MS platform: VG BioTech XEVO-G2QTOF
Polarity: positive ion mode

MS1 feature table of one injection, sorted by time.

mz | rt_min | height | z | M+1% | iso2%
240.161 | 9.46 | 1.5e2 | - | - | -
113.015 | 9.46 | 3.4e2 | - | - | -
224.164 | 9.47 | 3.9e2 | - | - | -
355.097 | 9.47 | 1.5e2 | - | - | -
157.999 | 9.48 | 2.4e2 | - | - | -
142.121 | 9.48 | 2.4e2 | - | - | -
140.998 | 9.48 | 1.3e2 | - | - | -
151.036 | 9.49 | 1.8e2 | - | - | -
354.088 | 9.49 | 1.4e2 | - | - | -
158.005 | 9.50 | 1.4e2 | - | - | -
112.519 | 9.50 | 2.5e2 | - | - | -
281.243 | 9.50 | 2.0e2 | - | - | -
110.020 | 9.50 | 2.3e2 | - | - | -
148.056 | 9.50 | 1.5e2 | - | - | -
106.085 | 9.50 | 1.3e2 | - | - | -
284.913 | 9.51 | 1.3e2 | - | - | -
190.954 | 9.52 | 1.8e2 | - | - | -
149.929 | 9.52 | 1.7e2 | - | - | -
114.017 | 9.52 | 1.3e2 | - | - | -
140.990 | 9.52 | 1.6e2 | - | - | -
113.017 | 9.53 | 3.5e2 | - | - | -
130.051 | 9.53 | 2.0e2 | - | - | -
279.234 | 9.54 | 2.3e2 | - | - | -
104.106 | 9.54 | 1.3e2 | - | - | -
449.110 | 9.54 | 2.9e2 | - | - | -
188.957 | 9.54 | 2.2e2 | - | - | -
148.059 | 9.54 | 1.9e2 | - | - | -
142.117 | 9.55 | 1.8e2 | - | - | -
151.031 | 9.55 | 1.4e2 | - | - | -
90.507 | 9.56 | 3.7e2 | - | - | -
178.993 | 9.56 | 1.2e2 | - | - | -
158.961 | 9.56 | 2.1e2 | - | - | -
130.049 | 9.56 | 2.1e2 | - | - | -
148.062 | 9.57 | 1.7e2 | - | - | -
131.533 | 9.58 | 2.4e2 | - | - | -
151.036 | 9.58 | 2.2e2 | - | - | -
182.960 | 9.58 | 1.2e2 | - | - | -
279.228 | 9.60 | 2.9e2 | - | - | -
255.234 | 9.60 | 2.6e2 | - | - | -
251.138 | 9.60 | 1.7e2 | - | - | -
158.000 | 9.60 | 1.3e2 | - | - | -
355.100 | 9.61 | 2.4e2 | - | - | -
140.995 | 9.61 | 2.2e2 | - | - | -
381.081 | 9.61 | 1.3e2 | - | - | -
147.929 | 9.61 | 1.3e2 | - | - | -
449.105 | 9.61 | 4.0e2 | - | - | -
648.202 | 9.61 | 1.6e2 | - | - | -
255.231 | 9.62 | 2.5e2 | - | - | -
101.072 | 9.62 | 1.7e2 | - | - | -
149.934 | 9.62 | 1.8e2 | - | - | -
251.185 | 9.62 | 1.3e2 | - | - | -
186.980 | 9.63 | 3.3e2 | - | - | -
355.415 | 9.63 | 2.4e2 | - | - | -
141.983 | 9.63 | 2.0e2 | - | - | -
130.007 | 9.63 | 1.3e2 | - | - | -
281.249 | 9.63 | 3.1e2 | - | - | -
94.044 | 9.63 | 2.2e2 | - | - | -
297.243 | 9.63 | 2.0e2 | - | - | -
224.164 | 9.64 | 3.9e2 | - | - | -
255.226 | 9.64 | 2.1e2 | - | - | -
449.111 | 9.64 | 4.4e2 | - | - | -
141.987 | 9.64 | 1.6e2 | - | - | -
182.963 | 9.65 | 1.5e2 | - | - | -
142.123 | 9.65 | 2.6e2 | - | - | -
354.405 | 9.65 | 3.6e2 | - | - | -
153.125 | 9.65 | 1.5e2 | - | - | -
186.987 | 9.66 | 1.3e2 | - | - | -
143.957 | 9.66 | 1.3e2 | - | - | -
648.213 | 9.67 | 2.0e2 | - | - | -
90.503 | 9.67 | 4.1e2 | - | - | -
158.002 | 9.67 | 1.5e2 | - | - | -
140.998 | 9.67 | 1.3e2 | - | - | -
156.992 | 9.67 | 1.6e2 | - | - | -
113.017 | 9.68 | 2.6e2 | - | - | -
355.106 | 9.68 | 1.5e2 | - | - | -
449.102 | 9.68 | 2.9e2 | - | - | -
186.979 | 9.68 | 2.5e2 | - | - | -
279.236 | 9.68 | 1.3e2 | - | - | -
139.987 | 9.69 | 4.8e2 | - | - | -
113.015 | 9.69 | 3.0e2 | - | - | -
354.409 | 9.69 | 3.0e2 | - | - | -
148.058 | 9.69 | 1.5e2 | - | - | -
106.085 | 9.69 | 1.5e2 | - | - | -
140.991 | 9.69 | 1.3e2 | - | - | -
188.961 | 9.69 | 1.7e2 | - | - | -
142.990 | 9.69 | 1.4e2 | - | - | -
255.231 | 9.70 | 3.1e2 | - | - | -
284.909 | 9.70 | 1.7e2 | - | - | -
143.960 | 9.70 | 1.3e2 | - | - | -
115.964 | 9.70 | 1.4e2 | - | - | -
171.145 | 9.70 | 1.4e2 | - | - | -
281.241 | 9.70 | 1.4e2 | - | - | -
648.197 | 9.71 | 2.2e2 | - | - | -
648.223 | 9.71 | 1.5e2 | - | - | -
449.106 | 9.71 | 3.8e2 | - | - | -
91.503 | 9.71 | 2.7e2 | - | - | -
151.035 | 9.71 | 1.9e2 | - | - | -
283.260 | 9.71 | 1.6e2 | - | - | -
224.165 | 9.72 | 3.2e2 | - | - | -
163.043 | 9.72 | 3.0e2 | - | - | -
281.248 | 9.72 | 1.9e2 | - | - | -
112.515 | 9.72 | 1.8e2 | - | - | -
153.129 | 9.72 | 1.6e2 | - | - | -
158.004 | 9.72 | 1.4e2 | - | - | -
90.506 | 9.73 | 4.9e2 | - | - | -
140.999 | 9.73 | 1.8e2 | - | - | -
190.954 | 9.73 | 1.4e2 | - | - | -
449.115 | 9.73 | 3.5e2 | - | - | -
101.071 | 9.73 | 1.6e2 | - | - | -
227.200 | 9.73 | 1.2e2 | - | - | -
141.984 | 9.73 | 2.6e2 | - | - | -
355.100 | 9.73 | 1.7e2 | - | - | -
281.247 | 9.75 | 2.4e2 | - | - | -
140.994 | 9.78 | 2.1e2 | - | - | -
114.015 | 9.78 | 1.3e2 | - | - | -
149.931 | 9.78 | 1.7e2 | - | - | -
297.243 | 9.79 | 1.7e2 | - | - | -
255.232 | 9.79 | 3.8e2 | - | - | -
186.982 | 9.79 | 3.6e2 | - | - | -
648.211 | 9.79 | 2.1e2 | - | - | -
156.986 | 9.79 | 1.6e2 | - | - | -
355.096 | 9.80 | 1.9e2 | - | - | -
251.141 | 9.80 | 1.4e2 | - | - | -
160.984 | 9.80 | 1.4e2 | - | - | -
121.063 | 9.80 | 1.3e2 | - | - | -
130.050 | 9.80 | 1.7e2 | - | - | -
454.309 | 9.81 | 1.4e2 | - | - | -
111.522 | 9.81 | 5.3e2 | - | - | -
153.128 | 9.81 | 1.8e2 | - | - | -
353.085 | 9.81 | 1.2e2 | - | - | -
140.996 | 9.82 | 1.9e2 | - | - | -
277.183 | 9.82 | 1.4e2 | - | - | -
163.038 | 9.83 | 6.3e2 | - | - | -
381.072 | 9.83 | 1.6e2 | - | - | -
109.520 | 9.83 | 1.5e2 | - | - | -
113.017 | 9.83 | 3.2e2 | - | - | -
141.984 | 9.85 | 3.7e2 | - | - | -
147.930 | 9.85 | 1.8e2 | - | - | -
188.955 | 9.85 | 1.5e2 | - | - | -
454.290 | 9.85 | 2.4e2 | - | - | -
141.981 | 9.85 | 2.3e2 | - | - | -
110.022 | 9.85 | 1.8e2 | - | - | -
149.930 | 9.85 | 1.8e2 | - | - | -
399.251 | 9.85 | 1.5e2 | - | - | -
449.111 | 9.86 | 5.0e2 | - | - | -
279.230 | 9.86 | 2.6e2 | - | - | -
279.233 | 9.86 | 2.6e2 | - | - | -
648.224 | 9.86 | 1.8e2 | - | - | -
449.095 | 9.86 | 1.5e2 | - | - | -
158.963 | 9.87 | 1.6e2 | - | - | -
353.086 | 9.87 | 1.8e2 | - | - | -
112.518 | 9.89 | 3.3e2 | - | - | -
141.985 | 9.89 | 2.4e2 | - | - | -
355.102 | 9.89 | 1.8e2 | - | - | -
90.508 | 9.89 | 3.3e2 | - | - | -
131.533 | 9.89 | 2.7e2 | - | - | -
160.980 | 9.89 | 1.2e2 | - | - | -
148.058 | 9.90 | 1.5e2 | - | - | -
223.990 | 9.90 | 3.3e2 | - | - | -
224.162 | 9.90 | 2.6e2 | - | - | -
160.983 | 9.90 | 1.3e2 | - | - | -
176.091 | 9.90 | 1.3e2 | - | - | -
85.076 | 9.90 | 1.2e2 | - | - | -
153.126 | 9.91 | 1.7e2 | - | - | -
182.959 | 9.91 | 1.4e2 | - | - | -
158.958 | 9.91 | 1.3e2 | - | - | -
140.995 | 9.92 | 2.6e2 | - | - | -
381.084 | 9.92 | 1.9e2 | - | - | -
106.085 | 9.92 | 1.2e2 | - | - | -
142.122 | 9.92 | 2.6e2 | - | - | -
283.266 | 9.92 | 1.5e2 | - | - | -
156.992 | 9.92 | 1.3e2 | - | - | -
186.981 | 9.93 | 4.3e2 | - | - | -
648.214 | 9.93 | 1.7e2 | - | - | -
148.061 | 9.95 | 2.3e2 | - | - | -
110.019 | 9.95 | 1.7e2 | - | - | -
113.014 | 9.95 | 1.6e2 | - | - | -
171.145 | 9.95 | 1.3e2 | - | - | -
130.048 | 9.95 | 3.4e2 | - | - | -
91.505 | 9.95 | 2.5e2 | - | - | -
190.959 | 9.95 | 2.0e2 | - | - | -
449.102 | 9.96 | 3.6e2 | - | - | -
141.984 | 9.96 | 2.2e2 | - | - | -
255.225 | 9.97 | 1.8e2 | - | - | -
279.230 | 9.97 | 2.5e2 | - | - | -
148.057 | 9.97 | 1.7e2 | - | - | -
188.961 | 9.98 | 1.6e2 | - | - | -
224.165 | 9.98 | 4.4e2 | - | - | -
381.078 | 9.98 | 1.9e2 | - | - | -
223.991 | 9.98 | 1.8e2 | - | - | -
353.087 | 9.98 | 1.4e2 | - | - | -
94.044 | 9.99 | 2.6e2 | - | - | -
283.263 | 9.99 | 2.1e2 | - | - | -
188.957 | 9.99 | 1.7e2 | - | - | -
101.071 | 9.99 | 1.5e2 | - | - | -
255.237 | 9.99 | 1.7e2 | - | - | -
109.521 | 9.99 | 1.3e2 | - | - | -
178.994 | 10.00 | 1.2e2 | - | - | -
140.998 | 10.00 | 2.6e2 | - | - | -
149.930 | 10.01 | 2.0e2 | - | - | -
